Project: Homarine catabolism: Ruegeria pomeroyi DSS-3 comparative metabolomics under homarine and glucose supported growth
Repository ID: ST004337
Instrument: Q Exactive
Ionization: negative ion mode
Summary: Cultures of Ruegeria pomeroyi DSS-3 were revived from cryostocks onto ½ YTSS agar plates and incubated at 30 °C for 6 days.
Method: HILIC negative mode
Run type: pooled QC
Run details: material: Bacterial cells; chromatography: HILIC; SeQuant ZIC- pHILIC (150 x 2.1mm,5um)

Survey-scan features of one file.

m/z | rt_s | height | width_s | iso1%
91.0289 | 1187 | 6.3e5 | 27 | -
81.0445 | 1187 | 5.0e5 | 59 | -
65.0132 | 1187 | 4.4e5 | 60 | -
91.0289 | 1198 | 6.1e5 | 46 | -
109.0395 | 1222 | 1.1e6 | 11 | -
96.9588 | 1235 | 5.2e6 | 4 | -
61.9870 | 1235 | 2.2e6 | 4 | -
66.0085 | 1235 | 7.2e5 | 4 | -
90.9701 | 1235 | 6.0e5 | 27 | -
80.9639 | 1238 | 6.3e5 | 114 | -
90.9701 | 1244 | 5.6e5 | 19 | -
109.0395 | 1251 | 1.8e6 | 26 | -
91.0289 | 1251 | 8.5e5 | 30 | -
65.0132 | 1251 | 7.6e5 | 12 | -
134.0349 | 1253 | 4.3e5 | 37 | 9
109.0395 | 1262 | 1.3e6 | 7 | -
90.9701 | 1266 | 5.9e5 | 9 | -
61.9870 | 1268 | 7.9e5 | 7 | -
136.0505 | 1276 | 5.8e5 | 37 | -
91.0289 | 1277 | 8.4e5 | 38 | -
122.0348 | 1277 | 6.0e5 | 53 | -
61.9870 | 1278 | 7.7e5 | 11 | -
90.9701 | 1281 | 5.7e5 | 39 | -
136.0505 | 1282 | 5.6e5 | 24 | -
136.0505 | 1315 | 5.5e5 | 18 | -
90.9701 | 1319 | 5.9e5 | 15 | -
122.0348 | 1323 | 6.4e5 | 33 | -
120.0555 | 1323 | 4.9e5 | 74 | -
105.0446 | 1323 | 4.8e5 | 57 | -
118.0399 | 1323 | 4.5e5 | 18 | -
90.9701 | 1335 | 6.2e5 | 14 | -
61.9870 | 1340 | 8.5e5 | 13 | -
172.9571 | 1342 | 4.9e5 | 152 | -
92.0241 | 1345 | 5.3e5 | 31 | 7
90.9701 | 1346 | 5.7e5 | 5 | -
81.0445 | 1347 | 5.4e5 | 124 | -
68.0129 | 1348 | 8.0e5 | 45 | -
90.9701 | 1355 | 6.4e5 | 11 | -
81.0445 | 1356 | 5.0e5 | 6 | -
92.0241 | 1359 | 6.5e5 | 12 | -
65.0132 | 1364 | 6.9e5 | 52 | -
107.0238 | 1364 | 4.6e5 | 28 | -
68.0129 | 1368 | 1.0e6 | 14 | -
92.0241 | 1368 | 6.4e5 | 6 | -
90.9701 | 1370 | 8.4e5 | 13 | -
134.0349 | 1371 | 5.7e5 | 26 | -
86.0235 | 1371 | 4.3e5 | 18 | -
94.9917 | 1375 | 6.3e5 | 17 | -
90.9701 | 1376 | 8.3e5 | 9 | -
122.0348 | 1378 | 8.9e5 | 24 | -
82.0286 | 1378 | 7.2e5 | 46 | -
107.0238 | 1378 | 5.5e5 | 11 | -
95.0238 | 1378 | 5.1e5 | 29 | -
125.0345 | 1378 | 4.2e5 | 22 | -
92.0241 | 1382 | 7.0e5 | 11 | -
134.0349 | 1382 | 6.9e5 | 10 | -
125.0344 | 1382 | 4.6e5 | 5 | -
98.0235 | 1384 | 5.8e5 | 24 | -
86.0235 | 1384 | 5.3e5 | 12 | -
122.0348 | 1389 | 1.2e6 | 13 | -
90.9701 | 1389 | 1.1e6 | 19 | -
98.0235 | 1389 | 8.4e5 | 6 | -
95.0238 | 1389 | 7.7e5 | 10 | -
65.9973 | 1389 | 7.3e5 | 11 | -
121.0508 | 1389 | 5.5e5 | 57 | -
120.0555 | 1389 | 5.0e5 | 61 | 11
94.9918 | 1390 | 7.3e5 | 19 | -
80.9639 | 1391 | 5.7e5 | 4 | -
66.0085 | 1393 | 5.8e5 | 21 | -
98.0235 | 1397 | 9.1e5 | 7 | -
61.0166 | 1397 | 4.4e5 | 8 | -
94.9918 | 1398 | 7.9e5 | 11 | -
74.0235 | 1398 | 4.7e5 | 31 | -
107.0238 | 1399 | 1.1e6 | 21 | -
65.0132 | 1400 | 1.3e6 | 29 | -
86.0235 | 1400 | 8.2e5 | 18 | -
105.0446 | 1400 | 7.1e5 | 37 | -
96.0078 | 1400 | 5.2e5 | 18 | -
92.0241 | 1401 | 1.1e6 | 17 | -
81.0445 | 1401 | 7.9e5 | 46 | 8
94.9918 | 1403 | 8.2e5 | 4 | -
105.0446 | 1406 | 7.2e5 | 8 | -
82.0286 | 1408 | 1.4e6 | 24 | -
96.0078 | 1409 | 6.5e5 | 7 | -
81.0445 | 1411 | 8.8e5 | 9 | -
113.0344 | 1411 | 7.6e5 | 19 | -
160.0507 | 1411 | 4.2e5 | 27 | -
74.0235 | 1412 | 8.0e5 | 15 | -
106.0398 | 1414 | 7.4e6 | 143 | 6
107.0351 | 1414 | 2.5e6 | 118 | 5
107.0239 | 1414 | 2.0e6 | 24 | -
66.0085 | 1414 | 1.7e6 | 22 | -
132.0556 | 1414 | 1.6e6 | 62 | -
111.0188 | 1414 | 1.2e6 | 22 | -
145.0510 | 1414 | 1.2e6 | 132 | -
124.0505 | 1414 | 8.8e5 | 32 | -
75.0075 | 1414 | 8.4e5 | 29 | -
94.0034 | 1414 | 6.9e5 | 8 | -
133.0508 | 1414 | 5.4e5 | 112 | -
159.0667 | 1414 | 4.3e5 | 141 | -
